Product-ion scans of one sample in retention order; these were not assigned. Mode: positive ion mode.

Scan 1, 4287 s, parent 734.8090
Major at m/z 717.932, 717.055, 715.948.
Moderate at m/z 409.502, 356.414, 184.006.
Minor at m/z 676.834, 675.850, 646.881, 367.303.

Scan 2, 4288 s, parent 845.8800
Major at m/z 828.990, 827.945.
Moderate at m/z 818.179, 814.077, 811.085, 809.976, 800.126, 789.991, 785.946, 561.757.

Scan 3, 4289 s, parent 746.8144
Major at m/z 729.891, 728.906, 711.879, 688.871, 648.785, 605.603, 184.005.
Moderate at m/z 728.072, 714.874, 324.388.

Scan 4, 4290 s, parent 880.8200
Major at m/z 863.949, 607.683, 606.699, 581.666, 580.685, 579.692, 578.691, 577.686.
Moderate at m/z 863.034, 605.686.

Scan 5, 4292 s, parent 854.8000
Major at m/z 581.653, 580.698, 579.715, 553.644, 552.662, 551.673.
Moderate at m/z 837.070.
Minor at m/z 836.014, 609.750, 582.616.

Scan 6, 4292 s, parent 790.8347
Major at m/z 184.073.
Moderate at m/z 538.591, 186.077, 185.077.
Minor at m/z 772.842, 716.802, 142.123, 123.117, 111.118, 109.101.

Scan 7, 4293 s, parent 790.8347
Major at m/z 773.996, 773.021, 755.964, 605.696.
Moderate at m/z 772.087, 754.933, 737.941, 716.950, 538.812.
Minor at m/z 184.130.

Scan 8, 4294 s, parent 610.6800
Major at m/z 591.958.
Moderate at m/z 592.981.

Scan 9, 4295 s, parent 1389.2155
Major at m/z 1372.589, 1371.739, 1342.973, 1331.300, 1124.209, 804.886, 781.857, 779.771, 760.889, 635.718.

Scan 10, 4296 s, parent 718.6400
Major at m/z 701.794, 700.884, 577.668, 371.388, 370.405, 369.426.
Moderate at m/z 699.908, 351.179.
Minor at m/z 521.708, 284.271.

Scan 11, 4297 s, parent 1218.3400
Major at m/z 610.676, 609.673, 608.669.
Minor at m/z 591.663, 353.396, 352.392, 297.334, 296.330.

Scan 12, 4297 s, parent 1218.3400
Major at m/z 610.761, 609.803, 608.862.
Minor at m/z 611.729, 591.783.

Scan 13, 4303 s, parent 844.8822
Major at m/z 827.981, 826.949.
Moderate at m/z 812.992, 810.005, 789.016, 784.943, 576.801, 184.048.
Minor at m/z 808.967, 786.979.

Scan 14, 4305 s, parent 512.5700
Major at m/z 358.395, 357.392.
Moderate at m/z 356.388.
Minor at m/z 419.725, 340.385, 339.382, 334.980, 292.007, 236.780, 112.884.

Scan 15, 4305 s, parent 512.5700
Major at m/z 358.403, 357.433.
Minor at m/z 495.391, 359.025.

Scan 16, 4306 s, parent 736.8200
Major at m/z 680.727, 356.388, 184.073, 171.112.
Moderate at m/z 371.373, 357.390, 338.378, 301.331, 203.139, 185.077.

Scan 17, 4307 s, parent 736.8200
Major at m/z 719.854, 718.729.
Moderate at m/z 680.889.
Minor at m/z 701.680, 678.657, 676.622, 582.582, 518.730, 476.677, 367.319.

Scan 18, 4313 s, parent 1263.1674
Major at m/z 1246.455, 1245.495, 680.799, 652.712, 638.745.
Moderate at m/z 1203.524, 686.737, 653.528, 652.037, 573.193.

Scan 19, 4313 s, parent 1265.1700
Major at m/z 1247.375, 660.735, 654.687, 653.720, 638.588, 605.645.
Moderate at m/z 1205.005, 682.723, 680.732, 652.656.

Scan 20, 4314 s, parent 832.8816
Major at m/z 815.946, 814.887, 797.982.
Moderate at m/z 797.277, 780.068, 758.976, 508.680, 355.040.
Minor at m/z 799.047, 548.689.

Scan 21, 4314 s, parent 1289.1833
Major at m/z 1271.363, 907.933, 682.724, 681.766, 680.827, 678.739, 654.723, 653.745, 652.670.
Moderate at m/z 1089.852.

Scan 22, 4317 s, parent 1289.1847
Major at m/z 1273.344, 680.692.
Moderate at m/z 708.751, 694.807, 681.753, 652.775.
Minor at m/z 1231.559, 686.784, 653.720, 582.818.

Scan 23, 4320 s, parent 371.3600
Major at m/z 289.300, 288.248, 275.303, 261.210, 260.251, 259.236, 258.221, 245.229, 244.177, 234.276.

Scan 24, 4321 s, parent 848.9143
Major at m/z 831.960, 830.941, 814.022, 577.612, 575.577, 551.638, 549.556.
Moderate at m/z 795.998, 773.143, 603.717.

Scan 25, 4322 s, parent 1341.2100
Major at m/z 1323.548, 1281.411, 764.938, 738.760, 737.706, 736.815, 734.765.
Moderate at m/z 766.967, 730.861, 714.995.

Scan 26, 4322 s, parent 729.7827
Major at m/z 711.905.
Moderate at m/z 710.960, 673.865, 645.927, 631.869, 589.765, 547.693, 519.670, 505.614, 460.687.

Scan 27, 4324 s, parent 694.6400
Major at m/z 677.779, 676.776, 371.397, 370.389, 369.355, 356.406.
Moderate at m/z 676.040, 566.806, 357.369, 327.265.

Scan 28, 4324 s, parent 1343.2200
Major at m/z 736.636, 708.604.
Moderate at m/z 1158.217, 1157.921, 765.664, 722.620.
Minor at m/z 1093.779, 228.806, 146.816, 132.039.

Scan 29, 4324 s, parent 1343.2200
Major at m/z 736.820, 708.853.
Moderate at m/z 1325.705, 766.846, 738.902, 737.896, 734.823, 722.900, 680.861.
Minor at m/z 707.884.

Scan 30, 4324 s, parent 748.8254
Major at m/z 184.073.
Moderate at m/z 356.387, 300.325.
Minor at m/z 370.368, 342.338, 185.077, 123.117, 111.117, 97.101, 95.085.

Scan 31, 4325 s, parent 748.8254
Major at m/z 731.862, 730.759.
Moderate at m/z 364.344, 184.022.
Minor at m/z 713.952, 688.768, 607.724, 385.330, 356.418, 328.354.

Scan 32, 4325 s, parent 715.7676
Major at m/z 697.815, 390.475.
Moderate at m/z 698.743, 688.896, 686.891, 589.786, 547.778, 463.539, 391.470, 370.401.

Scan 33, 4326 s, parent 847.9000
Major at m/z 184.073.
Moderate at m/z 217.122, 185.077, 125.000.
Minor at m/z 829.899, 123.117, 111.117, 109.101, 97.101, 95.086.

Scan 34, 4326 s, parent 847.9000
Major at m/z 830.953, 829.992, 812.980, 184.023.
Moderate at m/z 829.284, 811.967, 791.951, 788.027, 662.701, 548.755.

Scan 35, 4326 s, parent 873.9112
Major at m/z 184.073.
Moderate at m/z 185.077.
Minor at m/z 855.913, 125.000, 123.117, 109.101.

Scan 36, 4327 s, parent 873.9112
Major at m/z 856.969, 855.965.
Moderate at m/z 838.074, 813.818, 184.008.
Minor at m/z 842.004, 839.150, 815.971, 605.783, 575.721.

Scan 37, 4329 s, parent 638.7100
Major at m/z 638.719, 620.019.
Minor at m/z 621.028.

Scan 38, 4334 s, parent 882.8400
Major at m/z 609.713, 608.713, 581.664, 580.695, 579.715.
Moderate at m/z 865.045, 607.702.
Minor at m/z 582.323, 553.665, 552.669.

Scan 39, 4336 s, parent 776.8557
Major at m/z 759.957, 759.140.
Moderate at m/z 758.061, 392.362.
Minor at m/z 591.768, 464.682, 385.402, 370.426, 184.025, 183.149.

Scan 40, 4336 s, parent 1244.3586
Major at m/z 638.708, 637.705, 636.701, 610.676, 609.673, 608.669.
Minor at m/z 591.664, 353.397, 352.393, 296.331.

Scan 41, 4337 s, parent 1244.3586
Major at m/z 638.793, 637.827, 636.839, 610.802, 609.814, 608.817.
Minor at m/z 1228.310, 639.631, 611.663, 591.877.

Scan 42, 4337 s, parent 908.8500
Major at m/z 635.725, 609.685, 608.681, 607.668, 606.687, 605.693, 579.673.
Moderate at m/z 891.962, 634.713, 578.635.

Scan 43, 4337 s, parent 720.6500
Major at m/z 356.387, 300.326, 184.073.
Moderate at m/z 338.377, 185.069.
Minor at m/z 378.464, 353.241, 316.347, 123.116, 112.900.

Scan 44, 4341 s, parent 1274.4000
Major at m/z 638.708, 637.705, 636.701.
Minor at m/z 619.695, 618.691, 353.397, 352.394, 325.366, 324.362.

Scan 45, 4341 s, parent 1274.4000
Major at m/z 638.786, 637.866, 636.947.
Minor at m/z 639.667, 619.870.

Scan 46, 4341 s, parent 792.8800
Major at m/z 792.881, 536.604, 535.600.
Moderate at m/z 774.871, 773.867, 534.598, 297.335, 296.331.
Minor at m/z 563.631, 539.594.

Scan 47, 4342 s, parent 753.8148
Major at m/z 636.700.
Moderate at m/z 753.805, 608.669, 118.123.
Minor at m/z 622.686, 618.690, 352.393, 324.362, 146.154, 123.117.

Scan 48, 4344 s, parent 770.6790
Major at m/z 752.961, 639.882, 638.878, 637.859.
Moderate at m/z 753.903, 751.973, 629.607, 369.429.
Minor at m/z 636.874, 574.796.

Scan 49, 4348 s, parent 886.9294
Major at m/z 870.055, 869.090, 830.988.
Moderate at m/z 868.346, 855.197, 852.049, 851.211, 841.115, 827.076, 602.706.

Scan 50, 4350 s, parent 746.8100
Major at m/z 729.863, 728.912, 605.682, 370.432, 184.135.
Moderate at m/z 716.943, 711.930, 710.943, 688.928, 478.707.

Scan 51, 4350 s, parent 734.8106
Major at m/z 717.888, 717.084.
Moderate at m/z 715.959, 356.406, 184.030.
Minor at m/z 718.690, 688.966, 674.942, 674.116.

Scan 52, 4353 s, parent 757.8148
Major at m/z 739.966.
Moderate at m/z 687.862, 673.882, 645.882, 631.835, 603.776, 519.655, 505.748, 477.660, 281.128.

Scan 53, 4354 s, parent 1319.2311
Major at m/z 1301.578, 1300.821, 736.846, 708.769.
Moderate at m/z 1283.397, 1259.455, 728.800, 722.743, 714.829, 680.807.

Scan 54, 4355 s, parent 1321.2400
Major at m/z 1303.511, 737.799, 694.726.
Moderate at m/z 1304.472, 1285.481, 1261.187, 738.706, 736.823, 710.789, 708.787.

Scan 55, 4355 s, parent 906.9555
Major at m/z 633.723, 607.697, 605.673.
Moderate at m/z 890.090, 889.139, 635.786, 606.693, 579.688, 577.664.
Minor at m/z 551.641.

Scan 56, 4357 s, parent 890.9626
Major at m/z 874.096, 873.133, 872.215, 855.928, 591.770.
Moderate at m/z 838.094, 605.759, 591.024, 589.659, 566.805.

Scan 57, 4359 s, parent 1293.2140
Major at m/z 1275.508, 1235.551, 1233.474, 1219.711, 710.843, 709.712, 682.795, 680.894, 666.770, 652.727.

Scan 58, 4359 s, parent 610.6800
Major at m/z 610.678, 591.664, 353.397.
Moderate at m/z 592.667, 352.394, 297.335, 296.331.
Minor at m/z 357.392, 354.401, 298.338.

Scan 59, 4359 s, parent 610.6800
Major at m/z 591.939.
Moderate at m/z 592.872.

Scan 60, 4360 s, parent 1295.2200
Major at m/z 1278.416, 1277.415, 1235.535, 1182.204, 708.884, 667.515.
Moderate at m/z 1276.249, 1263.468, 1259.431, 1237.480.

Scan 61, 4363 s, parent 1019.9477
Major at m/z 1002.216, 737.782, 731.762, 689.863, 651.797, 649.703, 369.399.
Moderate at m/z 743.878, 703.804, 697.786.

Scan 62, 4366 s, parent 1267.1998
Major at m/z 1249.435, 1207.391.
Moderate at m/z 1250.574, 1232.140, 1061.390, 706.833, 680.852, 656.817, 640.693, 638.620.

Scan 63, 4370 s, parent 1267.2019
Major at m/z 1251.438, 1209.488, 708.749, 680.730.
Moderate at m/z 1252.372, 1233.396, 1223.324, 1211.438, 694.748, 666.721.

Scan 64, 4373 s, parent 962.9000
Major at m/z 946.078, 689.813, 688.813, 663.785, 662.777, 635.731, 634.748, 633.755, 607.709, 606.723.

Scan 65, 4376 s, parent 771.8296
Major at m/z 754.962, 753.970, 745.018, 518.665, 504.676, 308.363.
Moderate at m/z 755.811, 716.930, 632.754, 576.831.

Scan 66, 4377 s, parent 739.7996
Major at m/z 608.669.
Moderate at m/z 739.790, 132.138.
Minor at m/z 590.658.

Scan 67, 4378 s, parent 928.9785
Major at m/z 913.071, 912.107, 911.172.
Moderate at m/z 898.151, 895.033, 893.977, 884.156, 874.059, 870.090.
Minor at m/z 871.226.

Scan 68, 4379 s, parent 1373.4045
Major at m/z 1356.544, 765.814, 764.879, 763.808, 737.772, 736.823.
Moderate at m/z 1342.434, 1316.638, 762.860, 738.860.

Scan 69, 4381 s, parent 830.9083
Major at m/z 814.031, 812.998, 796.057, 772.956, 732.918.
Moderate at m/z 798.951, 795.137, 789.059, 689.855, 324.399.

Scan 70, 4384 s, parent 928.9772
Major at m/z 912.125, 911.169, 910.169.
Moderate at m/z 897.097, 896.187, 894.089, 893.128, 873.078, 872.170, 869.034.

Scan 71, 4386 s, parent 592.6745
Major at m/z 592.675.
Moderate at m/z 591.664.
Minor at m/z 592.950, 592.908, 592.865, 592.824, 592.514, 592.472, 592.429, 592.386.

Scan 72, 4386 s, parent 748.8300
Major at m/z 184.073.
Moderate at m/z 385.276, 356.387, 300.324, 272.295, 97.101.
Minor at m/z 730.818, 702.784, 338.380, 111.117.

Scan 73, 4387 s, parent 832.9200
Major at m/z 816.042, 815.144.
Moderate at m/z 814.480, 797.968, 797.017, 772.926, 734.923, 576.724, 520.777, 355.104.

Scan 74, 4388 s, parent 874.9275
Major at m/z 858.077, 857.112, 856.202, 840.075, 575.713, 519.702.
Moderate at m/z 839.191, 822.180, 601.797, 577.646.

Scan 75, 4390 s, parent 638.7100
Major at m/z 638.705, 619.982.
Minor at m/z 620.891.

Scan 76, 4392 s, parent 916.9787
Major at m/z 900.068, 899.117, 882.115.
Moderate at m/z 898.204, 881.200, 864.054, 843.118, 592.749.
Minor at m/z 882.864, 857.149.

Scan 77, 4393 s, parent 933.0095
Major at m/z 916.070, 915.107, 898.164, 633.698, 605.665, 577.704.
Moderate at m/z 914.197, 880.109, 687.744, 659.702.

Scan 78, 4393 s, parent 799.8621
Major at m/z 781.974.
Moderate at m/z 729.990, 715.835, 687.919, 673.854, 631.771, 603.871, 561.780, 547.614, 519.660.

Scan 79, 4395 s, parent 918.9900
Major at m/z 902.132, 901.229, 884.125.
Moderate at m/z 900.341, 883.440, 866.113, 863.094, 594.863.
Minor at m/z 650.910, 619.828.

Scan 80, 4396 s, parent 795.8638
Major at m/z 795.852, 664.732.
Moderate at m/z 132.138.
Minor at m/z 646.721, 352.394, 123.117.

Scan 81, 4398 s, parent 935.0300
Major at m/z 917.140.
Moderate at m/z 918.074, 916.208, 900.097, 899.135, 661.832.
Minor at m/z 879.938, 635.742, 633.637, 605.664.

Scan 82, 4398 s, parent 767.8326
Major at m/z 636.700.
Moderate at m/z 132.138.
Minor at m/z 650.716, 618.691, 352.394, 324.362.

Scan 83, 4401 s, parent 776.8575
Major at m/z 759.969, 758.941, 300.372.
Moderate at m/z 272.325.
Minor at m/z 731.043, 392.307, 296.367.

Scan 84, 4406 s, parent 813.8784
Major at m/z 795.962.
Moderate at m/z 757.945, 743.948, 729.919, 715.901, 687.863, 631.811, 617.751, 589.742, 547.682.

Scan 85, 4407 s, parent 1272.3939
Major at m/z 664.732, 608.669, 352.393.
Moderate at m/z 646.721, 636.700, 590.659, 296.331.
Minor at m/z 356.389, 324.362, 300.325.

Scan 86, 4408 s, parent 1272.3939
Major at m/z 664.822, 608.779.
Moderate at m/z 636.811.
Minor at m/z 665.531, 609.651, 590.796.

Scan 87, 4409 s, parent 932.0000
Major at m/z 915.126, 914.165, 897.215.
Moderate at m/z 913.194, 896.127, 872.036, 632.758.
Minor at m/z 879.157, 819.106, 634.907.

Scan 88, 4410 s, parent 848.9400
Major at m/z 848.943.
Moderate at m/z 829.929, 591.663.
Minor at m/z 847.398, 830.934, 592.667, 590.660, 536.604, 535.600, 534.597.

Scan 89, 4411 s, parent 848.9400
Major at m/z 830.318, 591.959.
Moderate at m/z 590.963, 535.876, 534.875.
Minor at m/z 831.276.

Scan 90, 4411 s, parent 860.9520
Major at m/z 844.055, 843.292.
Moderate at m/z 842.416, 650.822.
Minor at m/z 829.070, 826.063, 825.067, 578.861, 576.805, 370.359.

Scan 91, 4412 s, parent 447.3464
Major at m/z 307.220, 289.143, 141.053.
Moderate at m/z 149.002, 99.100.
Minor at m/z 431.137, 430.430, 429.523, 287.683, 167.055.

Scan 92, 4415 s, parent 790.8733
Major at m/z 774.001, 773.073, 605.717.
Moderate at m/z 592.876, 534.790.
Minor at m/z 771.895, 756.033, 745.112, 552.787, 184.027.

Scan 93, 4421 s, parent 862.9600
Major at m/z 846.059, 845.166, 844.276.
Moderate at m/z 356.424.
Minor at m/z 843.431, 644.875, 602.731, 591.842, 578.761, 563.591.

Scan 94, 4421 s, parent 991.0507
Major at m/z 973.004, 717.682, 689.640, 191.178, 123.116, 115.075, 111.117, 109.101, 97.101, 95.085.

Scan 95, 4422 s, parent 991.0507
Major at m/z 974.137, 973.109, 717.841, 691.845, 689.785, 605.681, 579.655, 577.658.
Moderate at m/z 661.841, 607.761.

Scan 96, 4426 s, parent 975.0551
Major at m/z 958.145, 957.176, 940.169.
Moderate at m/z 956.235, 939.215, 922.233, 917.040, 915.201, 675.861.
Minor at m/z 941.127.

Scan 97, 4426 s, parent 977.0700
Major at m/z 959.215.
Moderate at m/z 960.130, 958.367, 942.173, 941.231, 677.788.
Minor at m/z 705.807, 703.774, 691.898, 563.728.

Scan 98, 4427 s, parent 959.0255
Major at m/z 942.168, 941.214, 924.149.
Moderate at m/z 940.261, 906.167.
Minor at m/z 925.244, 885.239, 659.765, 634.846, 631.671.

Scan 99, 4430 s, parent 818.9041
Major at m/z 801.986, 801.026.
Moderate at m/z 562.800, 356.379.
Minor at m/z 802.799, 772.952, 534.696, 300.347.

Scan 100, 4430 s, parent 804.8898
Major at m/z 804.889, 300.326.
Moderate at m/z 296.331.
Minor at m/z 786.878, 356.388, 328.357, 301.329, 282.315, 272.295, 184.073.

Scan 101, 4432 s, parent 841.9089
Major at m/z 824.047.
Moderate at m/z 771.960, 757.942, 729.953, 715.942, 687.842, 673.942, 617.749, 603.865, 561.705.

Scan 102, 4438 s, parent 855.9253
Major at m/z 838.068.
Moderate at m/z 800.015, 772.056, 757.980, 743.943, 715.976, 701.887, 659.868, 631.818, 589.829.

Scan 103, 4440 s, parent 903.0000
Major at m/z 886.131, 885.258, 884.391, 603.702.
Moderate at m/z 868.226, 845.135, 844.116, 842.955, 650.951.
Minor at m/z 575.764.

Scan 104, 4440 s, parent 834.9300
Major at m/z 184.073.
Moderate at m/z 816.925, 535.560, 356.388, 338.376, 310.346, 301.332, 300.327, 124.999.
Minor at m/z 109.101.

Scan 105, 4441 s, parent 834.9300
Major at m/z 818.047, 816.923, 356.367.
Moderate at m/z 798.802, 778.837, 774.845, 680.934, 535.699, 357.175, 184.118.

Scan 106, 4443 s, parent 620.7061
Major at m/z 620.936.
Moderate at m/z 620.200.

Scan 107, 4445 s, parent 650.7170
Major at m/z 632.802, 594.756, 496.665.
Moderate at m/z 633.789, 576.734, 562.747, 520.687, 492.720, 478.652, 272.341.

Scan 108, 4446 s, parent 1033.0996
Major at m/z 1016.179, 1015.212, 1000.105.
Moderate at m/z 998.153, 984.018, 980.276, 977.247, 970.236, 968.199, 731.964.

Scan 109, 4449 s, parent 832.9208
Major at m/z 815.995, 815.005.
Moderate at m/z 356.327, 355.126.
Minor at m/z 813.950, 800.965, 774.927, 562.719, 430.239, 282.114.

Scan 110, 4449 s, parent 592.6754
Major at m/z 592.674.
Minor at m/z 284.331.

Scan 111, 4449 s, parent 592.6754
Major at m/z 574.595.

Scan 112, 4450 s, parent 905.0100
Major at m/z 888.102, 887.254.
Moderate at m/z 886.477, 605.757, 603.707.
Minor at m/z 868.850, 687.023, 631.802, 604.749, 548.673.

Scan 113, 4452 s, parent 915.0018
Major at m/z 898.081, 896.986, 880.198, 857.097, 817.150.
Moderate at m/z 883.186, 879.131, 873.095, 646.825, 630.827.

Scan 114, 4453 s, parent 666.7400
Major at m/z 648.033.
Moderate at m/z 648.976.

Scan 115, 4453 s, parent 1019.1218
Major at m/z 1001.050, 949.425, 560.050, 524.131, 368.701, 354.774, 286.687, 161.130, 123.116, 97.101.

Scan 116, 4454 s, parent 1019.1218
Major at m/z 1001.201, 719.767, 717.816, 605.671.
Moderate at m/z 1002.204, 745.872, 691.913, 689.806, 633.692, 607.738.

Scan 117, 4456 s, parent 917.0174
Major at m/z 900.093, 899.164, 898.554.
Moderate at m/z 882.069, 881.067, 857.102, 819.073.
Minor at m/z 883.114, 871.100, 859.040.

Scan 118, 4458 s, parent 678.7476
Major at m/z 661.776, 660.894, 272.336.
Moderate at m/z 590.816, 548.751, 356.437, 352.432.
Minor at m/z 622.857, 520.715, 282.355.

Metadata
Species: Homo sapiens
Acquired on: LTQ Orbitrap Velos
Study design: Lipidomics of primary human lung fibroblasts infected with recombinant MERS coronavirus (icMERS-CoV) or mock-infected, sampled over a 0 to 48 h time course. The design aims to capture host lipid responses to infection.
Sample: method: lipidomics LC-MS/MS, HSST3 column, positive mode; material: primary lung fibroblasts; time: 24 h; treatment: mock infection (control)
Study: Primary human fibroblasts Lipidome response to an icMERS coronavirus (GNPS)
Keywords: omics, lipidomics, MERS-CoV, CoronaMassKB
